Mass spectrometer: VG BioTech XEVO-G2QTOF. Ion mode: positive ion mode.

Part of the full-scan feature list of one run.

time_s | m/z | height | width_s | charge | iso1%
12 | 141.957 | 7.9e1 | 6 | - | -
15 | 97.967 | 9.8e1 | 2 | - | -
30 | 97.971 | 5.8e1 | 4 | - | -
35 | 97.969 | 5.6e1 | 7 | - | -
43 | 110.009 | 8.3e2 | 2 | - | -
65 | 142.032 | 3.7e1 | 4 | - | -
66 | 179.048 | 8.9e1 | 3 | - | -
91 | 142.122 | 1.8e2 | 4 | - | -
92 | 111.080 | 6.2e1 | 2 | - | -
112 | 86.097 | 2.4e2 | 5 | - | -
113 | 87.099 | 5.3e1 | 4 | - | -
121 | 163.042 | 1.2e2 | 4 | - | -
136 | 120.080 | 7.1e2 | 3 | - | -
148 | 691.180 | 9.5e1 | 4 | - | -
150 | 163.038 | 2.6e2 | 3 | - | -
161 | 145.027 | 4.5e2 | 4 | - | -
161 | 135.043 | 1.7e2 | 4 | - | -
161 | 355.104 | 9.8e1 | 5 | - | -
161 | 163.038 | 3.7e3 | 5 | 1 | 6
162 | 164.042 | 5.1e2 | 5 | - | -
162 | 117.033 | 1.5e2 | 5 | - | -
167 | 146.059 | 1.1e2 | 2 | - | -
233 | 121.028 | 7.3e1 | 2 | - | -
234 | 304.048 | 2.5e2 | 2 | - | -
235 | 303.050 | 1.9e3 | 3 | - | -
235 | 305.064 | 2.9e1 | 3 | - | -
235 | 165.019 | 1.0e2 | 1 | - | -
235 | 201.053 | 6.1e1 | 2 | - | -
246 | 287.055 | 1.2e3 | 4 | 1 | 12
251 | 153.018 | 2.1e2 | 2 | - | -
252 | 287.055 | 2.3e3 | 3 | 1 | 10
252 | 157.066 | 5.3e1 | 2 | - | -
252 | 165.016 | 1.2e2 | 3 | - | -
277 | 590.263 | 1.8e2 | 1 | - | -
299 | 420.195 | 4.8e1 | 2 | - | -
299 | 624.279 | 2.4e2 | 1 | - | -
299 | 607.276 | 3.4e1 | 2 | - | -
315 | 122.025 | 1.9e2 | 3 | - | -
315 | 301.185 | 1.5e2 | 3 | - | -
316 | 283.168 | 1.6e2 | 3 | - | -
334 | 583.238 | 5.2e1 | 3 | - | -
336 | 169.085 | 4.7e2 | 4 | - | -
337 | 125.099 | 8.6e1 | 4 | - | -
355 | 123.079 | 2.2e2 | 8 | - | -
359 | 169.085 | 1.6e2 | 2 | - | -
375 | 551.221 | 1.0e2 | 3 | - | -
376 | 169.086 | 2.1e2 | 2 | - | -
415 | 469.257 | 5.3e2 | 2 | - | -
415 | 283.171 | 2.6e2 | 5 | - | -
547 | 184.072 | 2.5e2 | 12 | - | -
549 | 184.077 | 1.5e2 | 9 | - | -
558 | 520.335 | 1.5e2 | 9 | - | -
558 | 521.348 | 1.0e2 | 2 | - | -
559 | 104.110 | 6.0e1 | 32 | - | -
561 | 520.350 | 8.8e1 | 3 | - | -
652 | 283.264 | 9.5e1 | 2 | - | -
662 | 124.113 | 7.7e1 | 7 | - | -
675 | 147.930 | 1.1e2 | 3 | - | -
695 | 149.934 | 1.8e2 | 7 | - | -
701 | 108.906 | 5.7e1 | 6 | - | -
701 | 149.930 | 1.8e2 | 3 | - | -
707 | 108.904 | 4.7e1 | 9 | - | -
718 | 108.904 | 1.1e2 | 2 | - | -
736 | 147.931 | 2.0e2 | 4 | - | -
736 | 106.902 | 9.0e1 | 3 | - | -
740 | 149.933 | 1.5e2 | 4 | - | -
743 | 106.906 | 5.5e1 | 6 | - | -
749 | 149.929 | 1.7e2 | 3 | - | -
754 | 147.931 | 2.2e2 | 5 | - | -
757 | 147.938 | 4.9e1 | 6 | - | -
757 | 149.930 | 1.4e2 | 10 | - | -
789 | 97.967 | 5.5e1 | 3 | - | -
797 | 141.961 | 6.0e1 | 8 | - | -
797 | 97.968 | 1.0e2 | 2 | - | -
818 | 141.957 | 8.3e1 | 4 | - | -
826 | 97.969 | 1.5e2 | 2 | - | -
827 | 141.958 | 1.1e2 | 2 | - | -
830 | 141.957 | 1.0e2 | 4 | - | -
834 | 97.969 | 1.4e2 | 8 | - | -
838 | 141.957 | 1.3e2 | 7 | - | -
839 | 97.969 | 1.4e2 | 4 | - | -
840 | 97.971 | 1.2e2 | 3 | - | -
850 | 97.967 | 1.3e2 | 2 | - | -
854 | 141.955 | 6.2e1 | 2 | - | -
858 | 97.967 | 1.4e2 | 3 | - | -
858 | 141.957 | 7.1e1 | 4 | - | -
859 | 97.970 | 9.8e1 | 2 | - | -
873 | 141.958 | 6.9e1 | 4 | - | -
879 | 97.968 | 8.9e1 | 2 | - | -
882 | 97.966 | 7.6e1 | 5 | - | -
884 | 97.971 | 8.5e1 | 7 | - | -
887 | 97.967 | 1.5e2 | 2 | - | -
888 | 100.932 | 4.4e1 | 2 | - | -
890 | 97.965 | 5.6e1 | 3 | - | -
897 | 141.959 | 9.3e1 | 2 | - | -
